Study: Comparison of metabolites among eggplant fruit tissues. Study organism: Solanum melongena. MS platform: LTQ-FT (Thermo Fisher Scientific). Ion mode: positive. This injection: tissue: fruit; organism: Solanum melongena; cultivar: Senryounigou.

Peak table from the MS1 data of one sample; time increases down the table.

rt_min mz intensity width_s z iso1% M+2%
56.09 235.162 4.6e2 34 - - -
56.13 566.361 5.9e2 29 - - -
56.18 1132.536 5.4e2 52 - - -
56.18 1139.489 4.4e2 37 - - -
56.23 1118.654 6.3e2 43 - - -
56.23 188.017 6.1e2 23 - - -
56.28 962.678 1.3e3 26 - - -
56.28 1494.508 8.9e2 31 - - -
56.28 885.584 4.9e2 20 - - -
56.33 727.510 1.5e3 80 - - -
56.33 1124.476 6.1e2 26 - - -
56.37 1123.823 1.2e3 46 - - -
56.37 702.507 7.9e2 60 - - -
56.37 1126.714 6.7e2 37 - - -
56.37 1124.438 6.6e2 106 - - -
56.42 378.016 1.7e3 34 - - -
56.42 1081.612 9.5e2 26 - - -
56.42 1125.595 7.8e2 92 - - -
56.52 551.405 1.0e3 23 - - -
56.52 640.437 9.5e2 17 - - -
56.52 568.442 9.2e2 23 - - -
56.52 551.435 6.2e2 14 - - -
56.52 236.180 5.7e2 23 - - -
56.52 1133.570 5.7e2 43 - - -
56.52 568.409 5.3e2 11 - - -
56.52 561.789 5.3e2 20 - - -
56.56 585.431 1.9e3 23 - - -
56.56 714.519 1.9e3 20 1 53 -
56.56 601.424 1.1e3 17 - - -
56.56 376.053 5.6e2 17 - - -
56.56 379.020 4.0e2 17 - - -
56.66 1139.743 3.3e3 11 1 68 -
56.66 1133.659 1.6e3 57 - - -
56.66 1140.571 1.6e3 28 - - -
56.66 1139.526 1.4e3 17 - - -
56.66 714.571 1.3e3 17 1 67 -
56.66 569.830 1.1e3 34 - - -
56.66 569.805 9.1e2 22 - - -
56.66 1125.781 6.7e2 57 - - -
56.70 710.486 1.0e3 17 - - -
56.75 380.026 5.2e2 31 - - -
